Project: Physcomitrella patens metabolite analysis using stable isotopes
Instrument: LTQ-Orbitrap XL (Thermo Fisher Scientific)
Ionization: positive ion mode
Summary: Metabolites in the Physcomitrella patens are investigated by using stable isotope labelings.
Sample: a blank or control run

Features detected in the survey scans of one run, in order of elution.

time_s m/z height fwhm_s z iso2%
740 182.985 2.4e5 26 - -
745 141.959 1.9e5 59 - -
750 158.961 5.8e4 41 - -
761 182.985 2.6e5 21 - -
779 233.983 4.0e4 485 - -
784 186.956 1.0e5 34 - -
789 234.977 2.4e4 479 - -
792 182.985 2.6e5 10 - -
792 250.051 9.4e4 311 - -
794 232.980 7.4e5 485 - -
794 391.151 3.7e4 114 - -
794 392.117 2.0e4 99 1 -
797 182.985 2.8e5 57 - -
797 230.985 4.6e4 490 - -
797 268.061 4.0e4 301 - -
800 149.045 8.8e4 98 1 7
800 437.175 2.6e4 101 1 12
805 190.071 3.2e4 21 - -
805 209.048 3.2e4 10 - -
805 167.055 2.3e4 39 - -
813 154.119 1.2e5 75 - -
818 233.980 4.5e4 327 - -
823 141.959 1.6e5 65 - -
844 199.975 7.3e4 455 - -
860 195.088 6.2e5 18 - -
860 171.149 1.5e5 26 - -
893 158.961 8.0e4 138 - -
899 141.959 1.1e5 21 - -
912 171.149 1.6e5 97 - -
914 186.956 1.2e5 44 - -
914 158.003 9.3e4 18 - -
914 195.123 2.9e4 31 - -
917 240.181 3.0e4 26 1 -
927 141.959 1.1e5 23 - -
930 182.985 2.3e5 16 - -
943 141.959 1.1e5 26 - -
943 158.961 9.4e4 47 - -
951 158.003 1.1e5 18 - -
954 182.985 2.4e5 34 - -
967 158.003 1.1e5 13 - -
969 158.961 1.0e5 29 - -
972 141.959 1.1e5 18 - -
980 158.961 1.0e5 18 - -
988 186.956 1.6e5 10 - -
988 199.988 4.9e4 188 - -
990 284.207 3.9e4 13 1 -
990 239.149 2.4e4 13 - -
990 256.176 2.2e4 13 - -
1006 186.956 1.6e5 18 - -
1008 158.961 1.1e5 26 - -
1008 298.186 3.3e4 13 1 -
1032 186.956 1.7e5 26 - -
1032 158.003 1.2e5 39 - -
1032 158.961 1.2e5 47 - -
1034 201.008 4.2e4 815 1 -
1040 141.959 1.0e5 21 - -
1045 141.959 1.0e5 10 - -
1053 158.003 1.2e5 34 - -
1053 300.202 6.9e4 10 - -
1053 328.233 5.0e4 13 1 -
1053 283.175 2.9e4 13 - -
1060 186.956 1.7e5 29 - -
1066 180.159 6.5e4 34 1 -
1066 152.128 2.0e4 31 - -
1068 135.102 1.4e5 34 1 -
1073 158.961 1.2e5 18 - -
1073 342.212 2.6e4 10 - -
1084 316.212 2.7e4 10 - -
1089 195.090 2.2e4 18 - -
1092 158.961 1.1e5 29 - -
1102 344.228 1.3e5 13 1 -
1102 372.259 4.5e4 13 - -
1102 327.201 3.3e4 10 - -
1104 186.956 1.4e5 18 - -
1115 182.985 2.0e5 21 - -
1120 171.149 1.7e5 141 - -
1120 141.959 9.9e4 16 - -
1125 182.985 2.2e5 63 - -
1125 358.207 3.1e4 10 - -
1128 158.961 1.2e5 29 - -
1138 199.988 5.5e4 140 1 -
1146 388.254 1.7e5 10 1 -
1146 186.956 1.5e5 89 - -
1146 416.286 4.4e4 10 1 -
1146 371.228 3.1e4 10 - -
1154 141.959 9.4e4 29 - -
1157 316.212 3.5e4 10 - -
1162 158.003 1.2e5 81 - -
1170 402.234 3.2e4 13 - -
1175 324.069 2.3e4 26 1 -
1180 182.985 2.0e5 26 - -
1183 432.280 1.9e5 11 1 -
1183 460.312 4.1e4 8 1 -
1183 415.254 2.7e4 11 - -
1191 141.959 8.9e4 37 - -
1206 182.985 2.2e5 10 - -
1206 158.003 1.3e5 16 - -
1206 158.961 1.2e5 26 - -
1206 446.259 3.3e4 10 1 -
1206 265.972 2.8e4 589 - -
1209 141.959 9.5e4 60 - -
1217 476.307 2.1e5 10 1 -
1217 504.338 3.8e4 10 - -
1217 459.280 2.5e4 10 - -
1219 158.003 1.2e5 21 - -
1222 199.988 6.3e4 531 - -
1222 238.201 5.4e4 31 1 -
1222 193.143 3.3e4 31 1 -
1237 223.064 9.8e4 128 - -
1237 490.286 3.1e4 13 1 -
1242 158.961 1.2e5 21 - -
1245 520.333 2.0e5 10 1 -
1245 171.149 1.6e5 52 - -
1245 548.364 3.4e4 10 1 -
1245 503.306 1.9e4 10 - -
1248 158.003 1.2e5 47 1 -
1253 186.956 1.5e5 26 - -
1258 182.985 2.1e5 65 - -
1263 186.956 1.4e5 18 - -
1268 534.312 2.3e4 13 - -
1271 564.359 1.7e5 10 1 -
1271 592.390 2.4e4 10 - -
1273 195.087 6.3e5 67 - -
1273 290.196 4.0e4 23 - -
1273 278.045 2.0e4 381 - -
1284 306.999 9.3e4 555 - -
1286 149.045 7.5e4 80 - -
1292 186.956 1.4e5 34 - -
1294 171.149 1.6e5 23 - -
1294 608.385 7.6e4 10 1 -
1294 578.338 2.3e4 10 - -
1297 262.165 2.0e4 52 1 -
1302 182.985 2.2e5 28 - -
1304 141.958 1.0e5 34 - -
1304 357.061 3.4e4 399 1 15
1315 188.128 1.0e5 10 1 -
1315 233.186 1.0e5 10 1 -
1315 386.015 5.3e4 230 - -
1315 290.196 4.0e4 21 1 -
1315 170.117 3.7e4 10 - -
1315 652.411 2.3e4 10 - -
1317 158.003 1.2e5 34 - -
1317 141.958 8.7e4 10 - -
1323 302.020 6.8e4 477 - -
1330 195.087 6.5e5 235 - -
1330 252.046 2.0e4 386 - -
1333 158.003 1.2e5 10 - -
1333 290.160 2.0e4 18 1 -
1335 318.191 7.3e4 18 1 -
1338 182.985 2.3e5 39 - -
1338 171.149 1.6e5 23 - -
1338 186.956 1.5e5 39 - -
1338 141.958 1.0e5 54 - -
1338 172.956 3.9e4 1377 - -
1346 158.961 1.2e5 52 - -
1354 171.149 1.6e5 10 - -
1354 158.003 1.2e5 23 - -
1359 182.985 1.9e5 26 - -
1374 182.985 2.0e5 64 - -
1377 158.003 1.2e5 41 - -
1382 306.191 3.0e4 31 1 -
1392 158.961 1.2e5 36 - -
1397 186.956 1.4e5 44 - -
1400 364.233 2.9e4 45 - -
1413 186.956 1.6e5 33 - -
1413 171.149 1.6e5 76 - -
1415 158.003 1.3e5 95 - -
1425 141.958 9.4e4 83 - -
1425 199.029 3.7e4 1011 - -
1428 217.191 6.1e4 18 1 -
1428 172.133 6.0e4 18 1 -
1433 182.190 2.3e4 10 - -
1443 251.185 3.5e4 108 1 7
1450 241.203 3.1e4 10 - -
1455 182.985 2.0e5 15 - -
1455 158.961 1.1e5 50 - -
1457 199.975 6.9e4 1027 - -
1465 186.956 2.0e5 74 1 -
1465 227.983 5.5e4 853 1 -
1467 158.961 9.5e4 32 - -
1475 182.985 1.9e5 27 - -
1475 141.958 8.7e4 40 - -
1494 158.003 1.2e5 15 - -
1494 158.961 8.7e4 12 - -
1509 110.020 5.9e4 776 - -
1509 352.233 3.0e4 66 1 -
1511 158.961 9.5e4 54 - -
1516 294.191 2.5e4 19 1 -
1521 223.063 4.6e5 131 - -
1526 182.985 1.7e5 15 - -
1543 438.332 2.7e4 20 1 -
1546 223.063 5.0e5 30 - -
1546 149.045 5.8e4 146 - -
1558 158.961 8.8e4 10 1 -
1561 274.201 2.0e4 37 1 -
1563 246.170 2.3e4 29 1 -
1578 158.961 8.7e4 12 - -
1580 186.956 1.4e5 63 - -
1582 208.190 4.3e4 12 1 -
1585 182.985 2.0e5 49 - -
1585 163.133 1.5e5 12 1 -
1585 141.958 7.8e4 65 - -
1587 195.087 5.7e5 32 - -
1587 158.003 1.2e5 80 - -
1587 102.091 3.4e4 695 - -
1587 173.030 2.2e4 986 - -
1587 132.003 2.0e4 1015 - -
1604 171.149 1.2e5 29 - -
1614 302.196 3.4e4 36 - -
1614 261.217 2.0e4 12 - -
1614 216.159 2.0e4 12 - -
1621 154.118 1.5e5 34 - -
1626 252.217 9.5e5 12 1 1
1626 207.159 2.9e5 12 1 -
1626 224.185 1.5e5 12 1 -
1628 195.087 5.3e5 102 - -
1628 186.956 1.3e5 123 - -
1628 158.961 8.0e4 317 1 -
1638 158.003 1.1e5 60 - -
1638 422.337 2.1e4 19 1 -
1640 171.149 1.1e5 46 - -
1648 223.067 2.2e4 24 - -
1655 154.118 1.8e5 17 - -
1658 332.206 2.4e4 374 - -
1662 290.196 3.1e4 31 1 -
1665 296.243 4.6e4 22 1 -
1674 182.985 1.7e5 41 - -
1677 586.332 2.2e4 104 - -
1682 360.238 2.1e4 48 1 -
1684 171.149 1.0e5 58 - -
1686 304.212 2.3e4 43 - -
1696 802.439 6.0e4 104 - -
1699 158.003 9.5e4 24 - -
1703 286.165 2.1e4 12 - -
1706 343.206 6.8e4 101 1 28
1706 370.225 4.6e4 106 1 -
1706 532.294 2.3e4 101 - -
1706 694.386 2.0e4 104 - -
1708 775.420 4.9e4 101 1 -
1708 451.260 4.2e4 101 - -
1708 280.227 3.2e4 10 - -
1708 478.279 3.1e4 106 - -
1708 426.238 2.5e4 99 - -
1708 434.293 2.2e4 213 - -
1725 291.165 2.0e4 99 - -
1735 316.187 4.9e4 99 - -
1735 289.168 2.3e4 75 - -
1737 154.118 2.3e5 63 1 -
1737 262.172 2.0e5 101 - -
1737 182.985 1.8e5 63 - -
1737 235.153 1.3e5 101 - -
1737 127.100 5.1e4 84 - -
1737 237.150 4.3e4 84 - -
1737 424.241 3.9e4 101 - -
1737 318.184 3.2e4 99 - -
1737 404.264 2.7e4 99 - -
1737 559.313 2.7e4 104 1 -
1737 748.401 2.0e4 97 1 -
1737 505.275 2.0e4 99 - -
1744 195.087 4.6e5 55 - -
1744 294.264 5.2e4 261 - -
1744 348.238 2.4e4 73 - -
1754 195.087 4.7e5 27 - -
1754 318.227 2.7e4 31 1 -
1756 158.003 9.0e4 125 - -
1759 223.063 8.3e5 220 - -
1774 171.149 1.2e5 146 - -
1774 141.958 9.3e4 268 - -
1774 370.306 2.0e4 10 - -
1776 182.985 2.0e5 56 - -
1793 195.087 4.5e5 63 - -
1793 241.074 2.0e4 358 - -
1795 224.063 1.3e5 484 - -
1795 225.060 8.3e4 494 - -
1798 346.222 3.6e4 68 1 -
1810 223.063 8.5e5 202 1 -
1812 264.232 3.3e5 10 1 -
1812 219.174 5.5e4 10 - -
1815 182.985 1.8e5 15 - -
1815 308.258 4.9e4 10 - -
1824 182.985 1.7e5 52 - -
1842 113.964 3.0e4 1366 - -
1869 195.087 4.1e5 104 - -
1876 182.985 1.6e5 15 - -
1876 171.149 7.8e4 30 - -
1889 182.985 1.5e5 10 - -
1889 158.003 7.7e4 215 - -
1889 334.222 2.6e4 47 - -
1893 244.190 6.6e4 10 1 -
1893 289.248 2.9e4 10 - -
1908 182.985 1.6e5 20 - -
1933 154.990 4.4e4 354 - -
1946 445.317 3.9e4 10 - -
1948 232.980 8.3e4 62 - -
1948 334.274 2.0e4 10 - -
1953 182.985 2.1e5 45 - -
1953 209.048 4.7e4 20 - -
1953 306.999 2.2e4 22 - -
1956 171.149 8.7e4 280 - -
1956 149.045 6.8e4 17 - -
1956 302.020 3.2e4 20 1 -
1956 190.071 2.4e4 17 - -
1988 195.087 3.6e5 28 - -
1996 445.317 1.9e4 10 - -
2008 195.087 3.7e5 142 - -
2008 182.985 1.7e5 95 - -
2008 392.264 2.5e4 150 1 -
2044 350.217 2.3e4 45 1 -
2049 297.082 2.0e5 370 - -
2049 315.093 7.5e4 392 1 14
2049 554.175 2.5e4 153 - -
2059 299.079 2.7e4 348 1 -
2076 445.330 6.9e4 43 1 -
2083 154.118 7.7e4 17 - -
2086 408.259 2.9e4 115 - -
2088 316.248 1.9e4 38 - -
2091 316.188 3.5e4 25 - -
2091 102.128 2.2e4 18 - -
2094 182.985 1.8e5 73 - -
2094 154.118 1.7e5 23 1 -
2094 262.172 1.2e5 30 1 -
2094 235.153 1.0e5 25 1 31
2094 127.100 4.5e4 23 - -
2094 343.206 3.7e4 25 - -
2094 420.314 3.0e4 193 1 -
2094 318.185 2.4e4 23 - -
2094 424.241 2.3e4 25 - -
2096 370.226 2.0e4 30 - -
2096 388.269 1.9e4 165 1 -
2099 291.166 1.9e4 23 - -
2104 230.248 5.2e4 13 - -
2121 228.268 9.7e4 12 1 -
2134 228.195 1.7e5 20 1 -
2134 273.253 1.3e5 22 1 -
2134 432.238 1.2e5 12 1 -
2153 195.087 2.9e5 32 - -
2159 389.111 1.2e5 352 1 -
2161 298.082 4.3e4 370 - -
2166 471.246 3.0e4 125 1 -
2169 279.126 4.2e4 244 - -
2169 391.108 2.2e4 279 - -
2171 182.985 1.6e5 50 - -
2181 195.088 2.7e5 31 - -
2184 434.170 3.1e4 724 - -
2191 300.217 4.0e4 13 1 -
2191 480.157 2.8e4 397 - -
2196 518.392 4.8e4 60 1 -
2199 154.119 9.7e4 18 - -
2204 517.388 1.9e5 69 - -
2204 195.088 1.8e5 10 - -
2204 392.373 1.9e4 90 - -
2207 182.985 1.9e5 36 - -
2209 444.299 4.4e4 38 1 -
2212 489.357 4.1e5 39 1 4
2214 364.342 5.3e4 37 - -
2214 416.268 2.3e4 35 1 -
2223 432.238 7.9e6 14 1 4
2223 404.207 1.1e6 10 1 2
2223 387.180 6.8e5 12 1 2
2223 267.123 6.0e4 12 1 -
2223 875.531 4.0e4 12 1 -
2223 487.105 3.5e4 10 1 -
2223 770.519 2.2e4 14 1 -
2223 105.070 2.2e4 10 - -
2223 790.380 2.2e4 8 1 -
2225 460.270 1.8e5 14 1 -
2225 102.128 4.6e4 227 - -
2225 432.258 3.8e4 17 - -
2225 432.220 3.7e4 12 - -
2225 432.215 3.2e4 10 1 -
2225 121.065 2.0e4 14 - -
2227 141.959 9.3e4 550 - -
2227 432.249 7.0e4 10 1 -
2227 432.224 6.9e4 14 1 -
2227 432.253 6.1e4 14 1 -
2227 433.252 2.0e4 14 - -
2233 294.264 1.4e6 21 1 1
2233 249.206 4.2e5 21 1 1
2233 266.233 1.1e5 20 1 -
2233 348.326 3.2e4 12 1 -
2233 173.154 1.9e4 21 - -
2243 182.985 2.1e5 42 - -
2245 195.088 1.3e5 10 - -
2256 343.207 3.0e4 344 - -
2272 154.119 1.5e5 78 - -
2272 262.172 1.1e5 402 - -
2272 235.153 9.2e4 415 - -
2279 432.238 2.7e5 13 1 -
2279 387.180 4.6e4 10 1 -
2287 154.119 1.5e5 23 - -
2298 533.383 3.6e5 36 1 -
2298 237.150 2.7e4 412 - -
2300 408.369 5.2e4 36 1 -
2300 488.326 5.0e4 39 - -
2300 493.363 2.6e4 39 - -
2305 385.310 9.8e4 36 1 -
2308 195.088 1.2e5 79 - -
2311 154.119 1.4e5 16 - -
2318 182.985 1.7e5 40 - -
2321 357.217 1.9e4 11 - -
